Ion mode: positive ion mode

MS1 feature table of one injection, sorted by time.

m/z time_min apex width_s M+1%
271.969 1.13 7.4e1 9 -
117.960 1.13 4.5e1 17 -
298.087 1.13 3.5e1 11 -
322.968 1.16 8.6e1 6 -
306.997 1.16 6.0e1 4 -
187.983 1.16 4.7e1 5 -
446.855 1.16 3.5e1 7 -
229.967 1.17 1.3e2 7 -
172.977 1.17 1.0e2 14 -
277.974 1.17 8.0e1 7 -
306.991 1.17 7.5e1 10 -
169.977 1.17 5.9e1 10 -
396.990 1.17 5.7e1 6 -
450.855 1.17 5.0e1 4 -
190.951 1.17 4.4e1 7 -
452.857 1.18 5.7e1 4 -
234.960 1.18 5.5e1 5 -
321.963 1.18 3.7e1 6 -
126.970 1.18 3.7e1 16 -
321.958 1.18 4.1e1 5 -
201.971 1.20 6.2e1 15 -
271.973 1.23 8.4e1 9 -
142.991 1.23 6.3e1 12 -
263.017 1.23 5.9e1 5 -
543.137 1.23 3.5e1 4 -
281.051 1.24 8.6e1 10 -
110.010 1.24 4.4e1 14 -
182.965 1.25 8.8e1 53 -
114.958 1.27 1.1e2 51 -
297.081 1.27 8.8e1 8 -
142.993 1.29 7.2e1 8 -
281.048 1.30 7.6e1 5 -
171.989 1.30 4.5e1 3 -
243.977 1.31 4.4e1 5 -
298.084 1.31 3.9e1 10 -
223.066 1.32 5.1e1 13 -
169.038 1.34 6.8e1 3 -
142.991 1.35 8.0e1 17 -
154.967 1.36 7.3e1 25 -
133.033 1.40 5.3e1 7 -
